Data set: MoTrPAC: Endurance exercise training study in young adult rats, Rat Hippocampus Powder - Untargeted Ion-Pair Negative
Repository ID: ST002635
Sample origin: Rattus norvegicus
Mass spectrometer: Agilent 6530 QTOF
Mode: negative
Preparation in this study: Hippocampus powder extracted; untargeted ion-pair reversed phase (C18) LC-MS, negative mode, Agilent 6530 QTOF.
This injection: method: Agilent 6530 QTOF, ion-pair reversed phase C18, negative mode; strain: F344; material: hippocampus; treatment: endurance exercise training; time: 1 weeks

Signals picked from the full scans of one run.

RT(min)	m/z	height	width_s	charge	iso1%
1.45	1159.241	2.2e3	6	-	-
1.45	242.080	2.1e3	13	-	-
1.45	1082.251	1.9e3	5	-	-
1.45	857.138	1.9e3	5	-	-
1.45	689.210	1.8e3	9	-	-
1.45	1056.176	1.8e3	5	-	-
1.45	915.156	1.7e3	7	-	-
1.45	1197.193	1.6e3	5	-	-
1.45	941.234	1.5e3	6	-	-
1.45	716.119	1.5e3	4	-	-
1.45	800.213	1.4e3	4	-	-
1.45	998.158	1.4e3	5	-	-
1.45	1139.175	1.3e3	7	-	-
1.45	747.135	1.0e3	13	-	-
1.45	933.128	9.9e2	8	-	-
1.46	563.069	2.4e3	13	-	-
1.46	1040.206	2.1e3	5	-	-
1.46	1181.221	1.8e3	6	1	54
1.46	242.082	1.3e3	8	-	-
1.46	1078.157	1.2e3	6	-	-
1.46	937.139	1.1e3	5	-	-
1.46	792.105	1.1e3	11	-	-
1.46	1161.156	9.8e2	12	-	-
1.48	506.144	3.1e3	10	-	-
1.48	971.247	2.8e3	10	1	29
1.48	973.166	1.6e3	8	-	-
1.48	1192.173	1.5e3	12	-	-
1.48	116.072	1.3e3	9	-	-
1.48	1146.117	1.3e3	9	-	-
1.48	1150.215	1.0e3	10	-	-
1.48	168.044	1.0e3	6	-	-
1.50	1092.202	3.2e3	12	1	45
1.50	830.228	2.0e3	8	1	31
1.50	1130.153	1.7e3	11	-	-
1.50	826.135	1.5e3	12	-	-
1.50	993.229	1.4e3	6	-	-
1.50	1013.294	9.8e2	6	-	-
1.50	685.116	9.5e2	10	-	-
1.51	784.088	3.4e3	14	1	24
1.51	951.181	3.4e3	9	1	30
